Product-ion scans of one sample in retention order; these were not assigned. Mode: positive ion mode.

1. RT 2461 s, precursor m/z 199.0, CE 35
m/e	Abundance %
158.0	100
181.1	81
96.8	61
82.8	51
157.3	43
111.0	39
135.0	26
69.0	25
163.1	22
128.1	21
121.0	21
85.9	20
152.9	19
95.0	19
84.0	18
156.3	17
143.1	13
114.1	13
124.3	13
81.0	12
58.0	12
175.5	11
110.3	11
112.2	11
139.2	11
107.0	10
93.0	8
154.2	8
93.9	8
97.9	6
68.4	6
180.0	6
142.0	5
137.0	5
78.7	5
88.1	5

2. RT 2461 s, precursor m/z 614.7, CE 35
m/e	Abundance %
576.4	100
571.2	84
596.4	82
500.9	71
541.9	69
463.5	55
249.1	40
588.7	36
458.6	35
309.0	34
298.8	33
439.0	31
597.7	27
579.4	26
399.2	23
219.9	22
508.5	18
572.3	17

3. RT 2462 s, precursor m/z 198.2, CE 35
m/e	Abundance %
82.9	100
180.2	60
106.8	55
97.0	46
86.0	40
114.0	39
93.0	33
95.0	30
80.8	30
100.0	27
121.1	27
110.9	20
156.9	18
125.1	11
138.1	10
163.2	10
72.1	9
127.9	8
70.8	8
180.8	8
107.5	6
83.8	5
150.9	5
69.0	5
123.0	5
139.2	4
170.0	4

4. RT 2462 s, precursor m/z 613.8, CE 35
m/e	Abundance %
595.6	100
567.8	36
571.9	34
517.3	30
316.1	22
473.1	22
455.1	21
579.9	16
596.3	15
396.9	14
575.9	6
597.3	6
463.3	6
520.3	6

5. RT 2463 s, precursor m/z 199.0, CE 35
m/e	Abundance %
158.0	100
181.0	69
96.5	42
135.1	39
93.0	37
82.8	37
81.3	35
99.1	30
121.0	29
162.2	27
114.1	27
97.2	26
95.0	24
71.6	23
125.2	23
87.2	22
163.2	19
111.1	19
85.0	17
152.9	15
122.1	13
69.1	12
138.8	11
127.6	11
83.9	11
141.0	11
100.2	10
171.2	10
108.0	9
180.2	9
74.0	8
86.0	8
80.0	8
137.1	7
98.2	7
154.3	6

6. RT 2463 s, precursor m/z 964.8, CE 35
m/e	Abundance %
925.2	100
736.1	37
921.6	27
626.4	26
667.1	24
737.8	11

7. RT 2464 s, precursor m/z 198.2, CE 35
m/e	Abundance %
97.0	100
180.1	88
107.1	78
83.1	73
111.0	64
121.1	58
156.3	44
95.1	39
80.9	34
157.0	32
113.9	30
93.1	27
163.1	25
124.0	18
78.9	18
83.8	18
125.1	17
138.0	17
135.1	16
90.9	7
69.0	7
67.1	7
119.0	6
109.0	6
108.1	5
70.5	5
72.1	5
84.6	5
112.2	5
85.9	5
100.2	4

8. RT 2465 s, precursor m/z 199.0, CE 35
m/e	Abundance %
157.9	100
181.2	66
180.5	56
97.0	38
95.1	33
83.0	32
111.0	30
114.1	29
107.0	26
162.9	26
121.0	23
92.8	23
125.1	21
80.9	16
115.0	15
127.7	13
79.1	13
67.0	12
95.8	12
142.2	12
129.0	11
98.9	11
97.8	10
178.9	9
139.1	9
100.0	8
91.0	8
83.9	8
112.1	7
94.1	6
119.2	5
164.3	4
80.0	4

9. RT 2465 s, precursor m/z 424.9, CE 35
m/e	Abundance %
407.1	100
396.6	43
267.3	30
398.4	30
299.4	25
381.1	21
407.8	12
287.6	11
251.2	11
285.3	11
383.9	10
393.1	5
361.0	5

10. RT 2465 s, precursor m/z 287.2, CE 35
m/e	Abundance %
269.2	100
241.2	69
270.2	49
238.5	46
222.9	42
247.0	41
256.4	38
245.9	29
255.3	26
243.2	15
240.3	14

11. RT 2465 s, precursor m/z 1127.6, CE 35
m/e	Abundance %
1085.5	100
917.1	34

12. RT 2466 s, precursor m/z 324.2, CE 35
m/e	Abundance %
268.2	100

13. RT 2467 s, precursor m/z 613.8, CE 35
m/e	Abundance %
525.6	100
566.9	73
576.5	72

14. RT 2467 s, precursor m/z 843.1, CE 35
m/e	Abundance %
540.2	100
824.8	35

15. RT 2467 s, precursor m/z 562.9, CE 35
m/e	Abundance %
521.5	100
528.2	38
203.1	26
545.1	24
542.2	23

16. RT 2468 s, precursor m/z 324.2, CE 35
m/e	Abundance %
268.2	100

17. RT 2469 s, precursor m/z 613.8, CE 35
m/e	Abundance %
511.8	100
572.0	80
552.9	79
386.4	61
578.1	61
441.0	59
575.3	50
407.4	48
515.7	48
596.2	38
323.1	29
613.9	28
570.0	22
546.6	22
411.4	20

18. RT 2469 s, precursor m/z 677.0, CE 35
m/e	Abundance %
623.0	100
659.9	38
548.1	22

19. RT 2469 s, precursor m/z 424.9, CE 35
m/e	Abundance %
407.0	100
406.1	32
365.5	16
247.2	13
393.2	11
380.3	10
378.9	10
233.3	9
249.1	8
388.2	8
342.8	8
253.1	7
155.3	7
337.6	7
282.7	6
384.9	6
240.0	6
175.0	6
409.2	6
284.5	5
270.7	5
367.6	5
214.4	5
331.4	5
133.4	4

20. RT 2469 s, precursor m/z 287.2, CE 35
m/e	Abundance %
174.8	100
123.1	97
269.0	90
241.0	79
184.9	57
225.0	55
187.0	35
224.1	32
149.3	32
246.0	29
227.4	28
124.9	27
204.9	21
145.2	18
190.0	17
161.0	16

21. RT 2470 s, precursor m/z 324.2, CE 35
m/e	Abundance %
268.2	100

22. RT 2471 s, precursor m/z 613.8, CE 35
m/e	Abundance %
499.0	100
286.1	68
578.2	65
596.5	44
337.1	42
483.3	41
566.9	40
535.8	35
595.2	28
519.1	28
520.3	23
367.9	23

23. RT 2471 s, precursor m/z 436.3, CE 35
m/e	Abundance %
390.9	100
155.0	28
326.8	18
347.7	11

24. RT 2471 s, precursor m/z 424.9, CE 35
m/e	Abundance %
406.8	100
193.3	24
381.0	21
335.2	19
319.0	19
382.0	18
407.6	17
378.1	17
291.2	13
347.0	13
134.9	12
204.7	12
422.7	10
224.8	10
252.8	9
401.9	9
239.2	8
181.1	8
328.8	8
389.3	7
317.4	7
133.1	7
315.1	7
373.2	6
353.2	6
207.3	4

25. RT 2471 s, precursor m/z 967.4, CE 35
m/e	Abundance %
947.1	100
885.4	79
859.1	76
930.6	48
711.0	45

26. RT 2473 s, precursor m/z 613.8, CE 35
m/e	Abundance %
247.2	100
594.7	65
523.2	52
559.0	49

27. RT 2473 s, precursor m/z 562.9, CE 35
m/e	Abundance %
545.5	100
526.7	81
492.9	51
449.2	41
503.5	41
562.7	38
535.0	37
355.3	33
467.1	27
501.6	22
500.1	15
485.0	14

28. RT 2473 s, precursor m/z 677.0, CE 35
m/e	Abundance %
658.8	100
667.6	79
631.1	67
639.7	64
573.0	48
660.0	31
652.1	23

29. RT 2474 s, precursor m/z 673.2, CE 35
m/e	Abundance %
627.1	100
557.7	91
673.2	77
665.7	61
655.2	48
628.9	42
631.6	35

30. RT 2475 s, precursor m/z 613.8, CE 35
m/e	Abundance %
579.1	100
595.9	90
454.8	42
594.6	41
437.6	39
567.2	26
488.9	22

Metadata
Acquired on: LTQ-FT (Thermo Fisher Scientific)
Run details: blank injection
Project: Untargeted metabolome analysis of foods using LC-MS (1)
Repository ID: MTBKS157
